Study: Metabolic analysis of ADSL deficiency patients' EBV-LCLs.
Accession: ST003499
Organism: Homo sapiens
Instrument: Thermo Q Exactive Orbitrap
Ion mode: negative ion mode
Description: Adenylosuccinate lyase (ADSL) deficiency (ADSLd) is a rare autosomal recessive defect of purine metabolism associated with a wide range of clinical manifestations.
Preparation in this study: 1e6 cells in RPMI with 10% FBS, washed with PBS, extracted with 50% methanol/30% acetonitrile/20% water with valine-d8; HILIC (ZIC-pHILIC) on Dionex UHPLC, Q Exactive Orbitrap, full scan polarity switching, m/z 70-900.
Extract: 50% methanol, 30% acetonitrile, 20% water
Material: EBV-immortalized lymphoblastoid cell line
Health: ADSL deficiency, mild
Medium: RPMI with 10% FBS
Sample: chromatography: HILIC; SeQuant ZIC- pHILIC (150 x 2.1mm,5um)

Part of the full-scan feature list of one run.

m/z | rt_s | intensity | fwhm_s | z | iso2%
179.036 | 704 | 8.9e4 | 10 | - | -
140.986 | 704 | 7.7e4 | 23 | - | -
111.009 | 704 | 7.0e4 | 14 | - | -
183.102 | 704 | 7.0e4 | 8 | - | -
241.072 | 704 | 6.5e4 | 11 | - | -
114.936 | 704 | 6.2e4 | 21 | - | -
181.014 | 704 | 6.1e4 | 68 | - | -
219.209 | 704 | 5.3e4 | 27 | - | -
192.018 | 704 | 4.8e4 | 5 | - | -
95.980 | 705 | 6.3e5 | 38 | - | -
411.090 | 705 | 7.4e4 | 10 | - | -
220.083 | 705 | 7.2e4 | 43 | - | -
307.167 | 705 | 6.1e4 | 40 | - | -
712.039 | 705 | 5.9e4 | 10 | - | -
154.051 | 705 | 5.8e4 | 27 | - | -
282.252 | 705 | 5.1e4 | 19 | - | -
247.082 | 705 | 5.0e4 | 29 | - | -
277.145 | 705 | 4.9e4 | 15 | - | -
87.009 | 706 | 3.1e5 | 5 | - | -
219.164 | 706 | 1.0e5 | 23 | - | -
264.161 | 706 | 6.9e4 | 46 | - | -
129.092 | 708 | 6.1e5 | 19 | - | -
134.047 | 708 | 4.2e5 | 36 | - | -
76.970 | 708 | 4.2e5 | 5 | - | -
273.038 | 708 | 1.1e5 | 10 | - | -
208.935 | 708 | 7.8e4 | 20 | - | -
118.918 | 708 | 7.3e4 | 10 | - | -
136.040 | 708 | 6.0e4 | 19 | - | -
271.119 | 708 | 5.7e4 | 22 | - | -
102.020 | 708 | 5.4e4 | 24 | - | -
137.001 | 708 | 4.8e4 | 23 | - | -
613.141 | 709 | 3.9e5 | 9 | 1 | -
202.072 | 709 | 1.7e5 | 22 | - | -
174.962 | 709 | 9.9e4 | 19 | - | -
310.902 | 709 | 7.5e4 | 24 | - | -
322.045 | 709 | 5.4e4 | 8 | - | -
134.973 | 709 | 5.0e4 | 15 | - | -
233.924 | 710 | 1.1e5 | 17 | - | -
155.947 | 710 | 7.6e4 | 17 | - | -
196.936 | 710 | 4.8e4 | 17 | - | -
371.066 | 710 | 4.7e4 | 47 | - | -
268.925 | 712 | 1.2e5 | 17 | - | -
112.052 | 712 | 6.4e4 | 37 | - | -
170.090 | 712 | 5.8e4 | 65 | - | -
232.925 | 713 | 6.5e5 | 19 | - | -
162.960 | 713 | 6.0e5 | 20 | - | -
129.092 | 713 | 5.7e5 | 9 | - | -
156.943 | 713 | 3.1e5 | 24 | - | -
178.815 | 713 | 1.8e5 | 15 | - | -
206.950 | 713 | 1.4e5 | 20 | - | -
180.813 | 713 | 8.8e4 | 15 | - | -
272.922 | 713 | 7.5e4 | 15 | - | -
154.947 | 714 | 7.0e5 | 10 | - | -
347.040 | 714 | 4.5e5 | 10 | 1 | -
80.917 | 714 | 3.5e5 | 14 | - | -
78.919 | 714 | 3.2e5 | 49 | - | -
126.905 | 714 | 1.5e5 | 52 | - | -
96.985 | 714 | 1.3e5 | 86 | - | -
234.922 | 714 | 9.9e4 | 15 | - | -
160.849 | 714 | 5.1e4 | 15 | - | -
228.932 | 715 | 5.3e5 | 19 | - | -
76.970 | 715 | 3.9e5 | 24 | - | -
85.030 | 715 | 3.1e5 | 25 | - | -
140.919 | 715 | 1.6e5 | 19 | - | -
252.884 | 715 | 1.6e5 | 19 | - | -
235.954 | 717 | 2.5e5 | 19 | - | -
334.897 | 717 | 2.3e5 | 17 | - | -
400.869 | 717 | 1.6e5 | 15 | - | -
262.908 | 717 | 1.5e5 | 18 | - | -
313.931 | 717 | 1.4e5 | 18 | - | -
117.929 | 717 | 1.1e5 | 42 | - | -
394.851 | 717 | 8.3e4 | 14 | - | -
114.934 | 717 | 6.0e4 | 22 | - | -
99.926 | 717 | 5.6e4 | 13 | - | -
180.958 | 717 | 5.2e4 | 17 | - | -
140.966 | 717 | 5.0e4 | 15 | - | -
122.968 | 718 | 2.1e5 | 51 | - | -
294.904 | 718 | 2.1e5 | 17 | - | -
146.966 | 718 | 1.7e5 | 15 | - | -
143.916 | 718 | 1.3e5 | 18 | - | -
94.993 | 718 | 1.2e5 | 14 | - | -
140.978 | 718 | 1.1e5 | 25 | - | -
312.915 | 718 | 9.8e4 | 15 | - | -
196.903 | 718 | 8.6e4 | 18 | - | -
244.906 | 718 | 6.0e4 | 15 | - | -
222.915 | 719 | 2.0e5 | 19 | - | -
254.882 | 719 | 1.7e5 | 18 | - | -
142.917 | 719 | 1.7e5 | 19 | - | -
328.880 | 719 | 1.2e5 | 17 | - | -
176.817 | 719 | 1.1e5 | 18 | - | -
222.765 | 719 | 1.1e5 | 20 | - | -
355.042 | 719 | 9.9e4 | 8 | - | -
224.763 | 719 | 8.5e4 | 23 | - | -
94.984 | 719 | 8.1e4 | 15 | - | -
83.036 | 719 | 7.1e4 | 19 | - | -
140.012 | 720 | 3.8e5 | 16 | - | -
192.911 | 720 | 1.1e5 | 18 | - | -
140.035 | 720 | 9.8e4 | 70 | - | -
273.883 | 720 | 8.5e4 | 14 | - | -
204.913 | 720 | 4.8e4 | 15 | - | -
